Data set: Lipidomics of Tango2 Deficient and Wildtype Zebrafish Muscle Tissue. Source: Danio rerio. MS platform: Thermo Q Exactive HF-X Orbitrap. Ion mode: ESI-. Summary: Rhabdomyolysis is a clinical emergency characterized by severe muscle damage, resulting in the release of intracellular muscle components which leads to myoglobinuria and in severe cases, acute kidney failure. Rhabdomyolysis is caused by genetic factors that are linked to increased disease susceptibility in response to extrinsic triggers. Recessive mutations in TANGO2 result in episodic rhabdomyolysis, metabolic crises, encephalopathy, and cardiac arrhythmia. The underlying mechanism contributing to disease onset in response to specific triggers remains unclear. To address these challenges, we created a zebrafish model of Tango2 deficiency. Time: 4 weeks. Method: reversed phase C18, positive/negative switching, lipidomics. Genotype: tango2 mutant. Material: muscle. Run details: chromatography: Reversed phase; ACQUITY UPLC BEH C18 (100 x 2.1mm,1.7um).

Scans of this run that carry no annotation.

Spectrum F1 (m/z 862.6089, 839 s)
mz <- c(60.946, 213.014, 708.925)
intensity <- c(99, 67, 100)

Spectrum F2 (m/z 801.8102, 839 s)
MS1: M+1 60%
mz <- c(60.935, 60.938, 66.901, 197.229, 220.904, 339.965, 485.672, 611.626, 746.540, 801.806)
intensity <- c(27, 36, 22, 23, 19, 22, 21, 23, 20, 100)

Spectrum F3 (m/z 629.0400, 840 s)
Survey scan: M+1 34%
mz <- c(54.024, 193.160, 215.937, 215.962, 233.765, 416.025, 460.790, 461.010, 463.012, 473.010, 521.022, 609.034, 629.040)
intensity <- c(1, 1, 2, 13, 2, 2, 2, 1, 2, 1, 2, 3, 100)

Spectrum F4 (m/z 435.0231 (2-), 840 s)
mz <- c(59.760, 60.585, 75.958, 86.610, 188.161, 219.114, 327.006, 328.986, 347.012, 367.018, 374.993, 395.002, 415.024, 435.023)
intensity <- c(1, 1, 1, 1, 1, 2, 3, 1, 2, 1, 1, 2, 3, 100)

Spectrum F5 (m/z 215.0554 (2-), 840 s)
mz <- c(55.478, 57.965, 60.585, 73.028, 92.789, 116.995, 122.894, 125.872, 126.880, 128.995, 153.128, 157.863, 159.042, 166.992, 169.160, 175.018, 182.859, 187.000, 194.987, 195.006, 197.119, 219.102, 219.133)
intensity <- c(4, 3, 4, 4, 4, 13, 6, 100, 7, 16, 7, 31, 10, 30, 4, 4, 69, 6, 60, 13, 5, 12, 4)

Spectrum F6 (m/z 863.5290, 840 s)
mz <- c(66.066, 202.912, 213.015, 219.111, 841.593)
intensity <- c(23, 26, 52, 100, 28)

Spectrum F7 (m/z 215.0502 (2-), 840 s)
mz <- c(59.013, 60.583, 61.987, 64.472, 64.688, 116.995, 122.894, 125.873, 126.880, 128.995, 153.129, 157.863, 159.043, 164.995, 166.992, 167.008, 170.871, 170.945, 171.102, 182.859, 186.898, 186.998, 194.987, 195.007, 197.118, 215.050, 219.093, 219.120)
intensity <- c(5, 5, 5, 4, 4, 6, 5, 100, 6, 15, 8, 24, 9, 4, 29, 5, 5, 4, 4, 60, 4, 4, 44, 12, 7, 6, 9, 9)

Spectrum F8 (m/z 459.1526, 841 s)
mz <- c(219.121, 245.091, 459.152)
intensity <- c(6, 100, 24)

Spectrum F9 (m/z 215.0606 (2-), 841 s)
mz <- c(60.940, 61.988, 67.574, 116.995, 122.894, 125.873, 126.880, 128.995, 137.533, 142.130, 153.128, 157.862, 159.042, 166.992, 171.103, 182.860, 186.998, 194.987, 195.007, 197.083, 197.119)
intensity <- c(11, 5, 4, 8, 4, 100, 5, 10, 4, 3, 7, 27, 13, 28, 5, 44, 4, 51, 13, 4, 9)

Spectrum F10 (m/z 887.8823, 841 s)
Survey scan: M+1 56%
mz <- c(70.935, 111.111, 255.233, 297.146, 887.873)
intensity <- c(26, 23, 29, 29, 100)

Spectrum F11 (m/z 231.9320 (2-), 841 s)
mz <- c(60.944, 84.938, 85.945, 99.925, 100.933, 101.941, 113.941, 115.920, 116.928, 127.869, 128.928, 129.936, 141.936, 142.944, 143.951, 144.923, 147.946, 157.931, 159.043, 159.859, 160.045, 168.071, 175.941, 176.942, 186.934, 187.942, 215.047, 218.923)
intensity <- c(9, 25, 9, 84, 33, 7, 10, 57, 48, 35, 5, 33, 8, 35, 40, 27, 14, 10, 4, 10, 6, 5, 100, 4, 54, 59, 50, 5)

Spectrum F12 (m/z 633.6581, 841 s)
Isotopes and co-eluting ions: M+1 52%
mz <- c(60.940, 72.909, 140.008, 215.030, 215.056, 482.070, 633.658)
intensity <- c(6, 4, 4, 55, 11, 4, 100)
